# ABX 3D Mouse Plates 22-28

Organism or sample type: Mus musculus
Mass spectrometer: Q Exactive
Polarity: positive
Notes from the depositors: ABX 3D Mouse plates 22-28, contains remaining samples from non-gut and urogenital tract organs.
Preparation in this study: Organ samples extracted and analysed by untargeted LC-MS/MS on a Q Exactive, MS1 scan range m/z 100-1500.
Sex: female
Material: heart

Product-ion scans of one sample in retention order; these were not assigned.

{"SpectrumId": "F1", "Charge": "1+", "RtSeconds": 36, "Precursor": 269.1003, "ms2": [[55.912,5],[110.071,6],[136.062,12],[137.046,12],[269.100,100]]}

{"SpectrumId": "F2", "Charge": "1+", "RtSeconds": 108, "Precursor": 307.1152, "ms2": [[71.034,3],[84.045,13],[130.050,6],[138.022,4],[177.033,5],[206.816,4],[221.977,5],[307.115,100]]}

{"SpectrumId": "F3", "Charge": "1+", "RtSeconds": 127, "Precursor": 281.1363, "ms2": [[81.070,5],[132.826,5],[169.815,5],[171.814,6],[281.136,100]]}

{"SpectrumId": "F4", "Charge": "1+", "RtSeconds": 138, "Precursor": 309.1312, "ms2": [[86.096,8],[170.060,11],[211.029,6],[243.265,6],[291.121,8],[293.055,5],[309.131,100]]}

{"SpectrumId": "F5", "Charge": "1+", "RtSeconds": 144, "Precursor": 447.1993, "ms2": [[70.066,8],[86.097,15],[104.107,8],[438.722,8],[447.199,100]]}

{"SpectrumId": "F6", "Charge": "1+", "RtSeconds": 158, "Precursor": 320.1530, "ms2": [[67.000,2],[138.022,43],[144.934,2],[219.074,2],[320.153,100]]}

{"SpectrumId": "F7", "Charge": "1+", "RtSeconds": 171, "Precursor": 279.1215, "ms2": [[57.034,8],[70.066,9],[84.960,6],[223.768,6],[261.110,22],[279.120,100]]}

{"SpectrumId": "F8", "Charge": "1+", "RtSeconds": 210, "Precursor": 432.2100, "ms2": [[86.097,7],[90.957,4],[432.208,100]]}

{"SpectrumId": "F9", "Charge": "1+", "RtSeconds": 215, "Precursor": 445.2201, "ms2": [[86.097,4],[90.052,3],[110.072,3],[345.387,4],[427.111,4],[445.220,100]]}

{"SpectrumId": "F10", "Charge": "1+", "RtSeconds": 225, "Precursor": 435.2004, "ms2": [[104.107,9],[115.039,7],[127.980,7],[136.909,8],[184.073,12],[193.112,7],[269.202,9],[306.175,7],[314.863,8],[435.197,100]]}

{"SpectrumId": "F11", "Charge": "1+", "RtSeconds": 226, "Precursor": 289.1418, "ms2": [[90.977,21],[101.048,5],[131.085,7],[202.836,6],[289.142,100]]}

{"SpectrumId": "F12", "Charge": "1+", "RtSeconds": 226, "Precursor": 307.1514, "ms2": [[76.022,6],[86.097,24],[93.070,9],[104.107,23],[105.070,10],[107.049,8],[208.033,7],[214.199,6],[253.822,6],[289.141,14],[289.175,7],[307.150,100]]}

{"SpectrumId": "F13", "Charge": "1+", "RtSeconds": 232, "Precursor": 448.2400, "ms2": [[64.882,71],[68.995,79],[86.097,100],[105.071,91],[147.080,91],[321.116,78],[378.241,81]]}

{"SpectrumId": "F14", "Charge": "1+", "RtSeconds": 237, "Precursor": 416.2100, "ms2": [[116.959,5],[398.201,13],[416.213,100]]}

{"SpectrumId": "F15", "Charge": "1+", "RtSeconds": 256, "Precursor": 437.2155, "ms2": [[109.064,5],[309.131,29],[419.207,7],[437.211,100]]}

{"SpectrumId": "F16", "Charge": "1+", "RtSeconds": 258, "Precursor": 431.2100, "ms2": [[81.070,59],[111.044,100],[131.086,99],[187.096,88]]}

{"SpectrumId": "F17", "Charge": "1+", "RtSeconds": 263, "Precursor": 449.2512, "ms2": [[63.040,1],[107.049,1],[116.924,1],[123.055,12],[449.255,100]]}

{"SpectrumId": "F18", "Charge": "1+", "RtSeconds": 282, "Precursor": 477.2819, "ms2": [[209.164,100],[331.995,83]]}

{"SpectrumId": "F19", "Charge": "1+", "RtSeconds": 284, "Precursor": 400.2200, "ms2": [[115.039,11],[319.761,10],[400.217,100]]}

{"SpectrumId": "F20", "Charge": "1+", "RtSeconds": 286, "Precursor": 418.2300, "ms2": [[79.054,4],[91.055,3],[105.070,4],[107.049,4],[131.086,4],[184.072,3],[244.999,3],[309.131,4],[331.152,5],[332.156,3],[335.052,3],[353.712,4],[418.229,100]]}

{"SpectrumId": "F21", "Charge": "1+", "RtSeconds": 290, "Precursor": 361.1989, "ms2": [[50.907,3],[55.055,4],[67.054,4],[79.054,5],[81.070,4],[91.054,6],[93.070,4],[95.086,5],[105.070,4],[117.069,4],[133.101,4],[138.820,4],[143.085,4],[151.076,4],[175.111,4],[184.075,4],[188.788,3],[343.226,6],[361.199,100]]}

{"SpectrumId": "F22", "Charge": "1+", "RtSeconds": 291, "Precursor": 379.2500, "ms2": [[72.010,3],[74.023,3],[95.086,3],[111.044,3],[184.074,6],[241.168,3],[379.246,100]]}

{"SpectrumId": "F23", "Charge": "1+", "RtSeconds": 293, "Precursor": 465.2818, "ms2": [[144.916,87],[184.074,100],[272.269,75]]}

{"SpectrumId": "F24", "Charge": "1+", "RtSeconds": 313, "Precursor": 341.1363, "ms2": [[50.907,5],[54.920,5],[67.055,5],[81.070,9],[93.070,10],[95.049,8],[109.065,9],[116.863,5],[117.070,6],[131.086,6],[133.101,8],[147.080,6],[155.085,8],[157.101,6],[184.073,6],[274.847,6],[323.199,9],[341.137,100]]}

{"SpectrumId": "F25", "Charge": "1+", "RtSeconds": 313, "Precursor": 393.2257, "ms2": [[67.055,11],[71.086,14],[79.054,10],[81.070,13],[91.054,9],[93.070,10],[95.086,8],[105.070,7],[107.086,7],[109.065,9],[117.070,9],[121.101,8],[129.055,8],[129.069,10],[131.085,10],[133.101,10],[143.086,8],[149.096,12],[151.112,7],[169.101,9],[175.148,7],[185.132,7],[203.143,7],[263.036,8],[283.207,6],[301.215,11],[375.253,12],[393.220,100]]}

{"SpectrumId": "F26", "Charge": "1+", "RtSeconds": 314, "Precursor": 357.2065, "ms2": [[55.055,9],[56.088,8],[57.019,6],[57.022,6],[79.055,13],[81.070,12],[83.050,9],[86.097,8],[91.054,9],[93.070,11],[95.086,9],[107.049,18],[111.044,13],[117.071,9],[129.070,14],[135.080,13],[143.086,12],[159.117,10],[238.822,8],[329.820,8],[357.205,100]]}

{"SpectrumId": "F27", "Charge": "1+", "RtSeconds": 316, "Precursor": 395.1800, "ms2": [[81.070,6],[95.085,4],[111.089,4],[128.145,4],[184.075,13],[395.183,100]]}

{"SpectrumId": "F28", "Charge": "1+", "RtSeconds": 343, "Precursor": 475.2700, "ms2": [[86.097,15],[90.103,7],[162.036,7],[184.074,29],[475.268,100]]}

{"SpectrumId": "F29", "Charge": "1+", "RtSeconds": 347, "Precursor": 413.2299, "ms2": [[184.073,12],[186.176,2],[413.230,100]]}

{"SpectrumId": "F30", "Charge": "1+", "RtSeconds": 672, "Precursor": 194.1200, "ms2": [[58.066,9],[87.977,11],[89.060,5],[135.044,61],[194.117,100]]}
